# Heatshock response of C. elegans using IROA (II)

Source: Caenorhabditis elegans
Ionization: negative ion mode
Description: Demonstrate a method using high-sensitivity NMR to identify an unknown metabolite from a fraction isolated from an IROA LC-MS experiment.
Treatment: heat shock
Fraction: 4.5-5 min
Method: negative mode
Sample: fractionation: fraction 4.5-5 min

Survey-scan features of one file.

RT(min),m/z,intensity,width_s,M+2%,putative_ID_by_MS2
1.57,89.0246,8.0e5,27,-,C3H5O3-
1.57,323.0274,6.8e5,6,-,
1.59,207.9305,1.0e6,37,-,
1.59,235.9252,9.9e5,32,-,
1.59,310.9299,9.0e5,19,-,
1.67,91.0039,8.6e6,11,-,
1.67,187.0414,1.9e6,5,-,
1.67,146.9826,1.1e6,7,33,
1.67,178.9936,1.1e6,6,-,
1.69,89.0246,1.1e8,5,-,C3H5O3-
1.69,201.0374,2.3e7,6,3,
1.69,157.0113,1.4e7,7,2,
1.69,92.0347,4.9e6,6,-,
1.69,218.9815,4.4e6,7,2,
1.69,263.0075,4.0e6,6,3,
1.69,188.9486,2.1e6,7,-,
1.69,269.0245,1.9e6,5,-,
1.69,204.0474,1.8e6,5,-,
1.69,152.9945,1.7e6,6,-,
1.69,231.9667,1.6e6,5,-,
1.69,224.9985,1.4e6,7,-,
1.69,330.9949,1.3e6,5,-,
1.69,232.9746,1.3e6,5,-,
1.69,174.0014,9.8e5,7,-,
1.69,307.0337,9.1e5,5,-,
1.69,375.0209,7.0e5,5,-,
1.70,286.9687,1.2e6,8,-,
1.82,91.0039,8.4e6,13,-,
1.84,88.9883,1.8e6,24,-,
1.84,134.0468,8.9e5,5,-,
1.86,152.9780,1.0e6,76,-,
1.88,174.0402,7.2e5,6,-,
1.90,122.0244,1.7e6,6,-,
1.90,128.0445,1.3e6,5,-,
1.96,207.9304,1.0e6,120,-,
1.98,89.0246,3.5e6,21,-,
2.02,147.0294,4.4e6,6,-,
2.02,152.0461,2.5e6,5,-,
2.02,151.0428,1.4e6,6,-,
2.02,148.0328,1.2e6,5,-,
2.12,91.0039,8.1e6,14,-,
2.18,346.0546,2.4e6,6,-,C10H13N5O7P-
2.18,356.0881,1.4e6,5,-,
2.18,347.0582,1.3e6,6,-,
2.18,355.0848,9.8e5,5,-,
2.24,137.0352,2.0e6,5,-,
2.26,91.0039,8.3e6,10,-,
2.26,89.0245,2.2e6,8,-,
2.30,89.0246,2.1e6,5,-,
2.37,89.0246,2.0e6,17,-,
2.41,167.0205,4.7e6,6,-,
2.41,172.0373,4.7e6,6,-,
2.41,171.0340,1.4e6,6,-,
2.41,168.0239,1.2e6,6,18,
2.51,128.0349,1.1e7,6,1,
2.51,91.0039,7.7e6,5,-,
2.51,196.0220,2.0e6,6,-,
2.51,133.0517,9.9e5,6,-,
2.57,115.0034,5.4e6,6,-,
2.57,119.0167,3.7e6,6,-,
2.57,118.0135,2.4e6,6,-,
2.57,116.0068,1.8e6,6,-,
2.57,182.9904,1.3e6,6,-,
2.57,117.0102,1.0e6,5,-,
2.57,187.0039,8.7e5,6,-,
2.59,91.0039,8.1e6,7,-,
2.65,242.9425,2.9e6,76,-,
2.65,88.9882,1.8e6,32,-,
2.65,310.9299,1.0e6,73,-,
2.65,248.9595,9.3e5,73,-,
2.69,91.0039,8.3e6,4,-,
2.71,91.0039,8.5e6,15,-,
2.83,88.9882,2.0e6,26,-,
2.87,146.9382,2.6e6,124,-,
2.87,258.9148,7.5e5,73,-,
2.89,190.9278,4.2e6,124,-,
2.91,91.0040,7.9e6,7,-,
2.97,117.0192,4.7e7,6,-,
2.97,121.0322,4.0e7,6,1,
2.97,120.0289,2.3e7,6,-,
2.97,118.0225,1.2e7,6,1,
2.97,119.0256,8.8e6,6,-,
2.97,91.0039,8.8e6,9,-,
2.97,261.0402,2.3e6,6,24,
2.97,185.0061,2.2e6,7,-,
2.97,189.0195,1.8e6,6,-,
2.97,257.0269,1.2e6,6,-,
2.97,211.0014,1.1e6,7,-,
2.97,260.0368,1.1e6,6,-,
2.97,73.0293,8.8e5,6,-,
2.97,264.0502,8.1e5,6,-,
2.97,216.9432,7.2e5,6,16,
2.97,268.9582,6.8e5,7,16,
2.99,206.9879,1.5e6,7,16,
2.99,200.9710,1.4e6,7,-,
2.99,188.0161,1.1e6,7,-,
2.99,204.9843,1.1e6,6,-,
2.99,76.0394,9.0e5,6,-,
2.99,265.0536,7.1e5,6,-,
3.08,137.0352,1.0e7,6,1,C6H5N2O2-
